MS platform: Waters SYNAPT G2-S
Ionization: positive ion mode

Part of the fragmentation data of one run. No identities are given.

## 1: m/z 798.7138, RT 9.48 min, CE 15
129.102  0.830
640.909  0.619
674.423  0.476
707.973  0.472
743.774  0.600
744.368  1.000
749.011  0.507
751.540  0.483
754.349  0.460
757.856  0.483
764.870  0.520
766.035  0.540
768.270  0.528
777.352  0.618
780.501  0.559
786.770  0.513
791.885  0.487
797.115  0.506

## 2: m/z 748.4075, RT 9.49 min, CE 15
129.065  0.853
129.105  0.751
155.081  0.882
169.132  0.641
430.489  0.659
574.268  0.776
612.315  0.668
622.274  0.659
656.568  0.735
679.363  0.682
685.005  0.923
699.236  1.000
716.565  0.970
730.599  0.682
734.918  0.647
739.398  0.659
744.509  0.817
746.200  0.806

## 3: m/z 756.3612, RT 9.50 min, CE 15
110.072  0.960
129.103  0.833
141.103  0.463
155.082  0.656
226.122  0.401
284.162  1.000
340.196  0.477
633.951  0.425
691.346  0.581
694.860  0.414
701.786  0.456
722.908  0.491
729.365  0.513
736.156  0.581
740.536  0.707
741.573  0.512
743.668  0.512
756.356  0.901

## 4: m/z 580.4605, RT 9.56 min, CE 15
110.071  0.897
112.087  0.423
113.071  0.410
120.080  1.000
127.086  0.523
129.102  0.859
155.081  0.349
212.100  0.624
232.134  0.388
333.701  0.353
380.191  0.606
475.242  0.380
498.256  0.520
531.270  0.724
540.246  0.375
554.230  0.366
575.299  0.449
578.005  0.510

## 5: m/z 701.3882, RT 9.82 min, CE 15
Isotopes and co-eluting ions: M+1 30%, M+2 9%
110.071  0.013
129.102  0.011
701.389  1.000

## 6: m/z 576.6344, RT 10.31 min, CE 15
102.068  0.609
110.073  0.298
120.078  0.389
133.087  1.000
137.070  0.269
177.114  0.632
183.197  0.302
185.099  0.840
215.142  0.313
221.138  0.254
309.117  0.258
336.169  0.265
345.193  0.254
455.120  0.247
482.941  0.258
518.284  0.298
536.314  0.285
547.530  0.385

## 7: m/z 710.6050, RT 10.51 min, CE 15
110.070  0.370
129.978  0.379
293.054  0.125
309.957  0.141
623.323  0.182
651.078  0.271
653.329  0.198
672.847  0.211
699.357  0.127
702.103  0.156
705.842  0.182
706.104  0.408
706.343  0.359
706.596  0.145
706.847  0.128
707.078  0.161
710.597  0.533
710.609  1.000

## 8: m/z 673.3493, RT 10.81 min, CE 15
117.944  0.867
138.056  0.523
152.037  0.050
290.087  0.081
293.925  0.117
334.760  0.113
392.110  0.051
479.317  0.052
497.292  0.146
497.317  0.305
497.326  0.424
498.320  0.228
520.065  0.072
609.293  0.051
636.573  0.063
655.338  0.089
670.791  0.056
673.352  1.000

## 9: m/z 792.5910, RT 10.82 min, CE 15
110.072  0.730
120.081  0.428
129.103  0.640
191.082  0.405
197.212  1.000
500.211  0.396
664.901  0.408
666.582  0.469
693.465  0.354
717.683  0.588
722.784  0.354
723.049  0.392
738.070  0.505
758.670  0.521
771.823  0.627
781.749  0.431
787.642  0.765
789.421  0.450

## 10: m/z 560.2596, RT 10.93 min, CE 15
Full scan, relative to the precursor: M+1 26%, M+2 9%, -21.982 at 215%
103.944  0.006
113.056  0.005
130.958  0.006
134.018  0.005
542.249  0.039
543.254  0.013
560.260  1.000

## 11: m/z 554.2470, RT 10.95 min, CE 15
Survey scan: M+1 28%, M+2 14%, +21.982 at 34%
183.885  0.101
248.025  0.031
429.232  0.022
429.240  0.022
482.200  0.041
500.204  0.168
500.215  0.415
501.216  0.178
502.213  0.056
513.316  0.036
518.220  0.161
518.231  0.083
519.231  0.043
536.230  0.284
536.240  0.208
537.233  0.077
537.243  0.069
554.243  1.000

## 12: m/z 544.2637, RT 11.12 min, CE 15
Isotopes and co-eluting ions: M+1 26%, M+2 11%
119.084  0.136
133.103  0.116
184.071  0.181
184.077  0.109
211.120  0.145
324.670  0.160
331.107  0.136
341.296  0.116
399.767  0.136
405.224  0.119
418.250  0.151
485.291  0.152
487.262  0.220
502.358  0.108
503.193  0.096
504.217  0.141
508.287  0.097
544.267  1.000
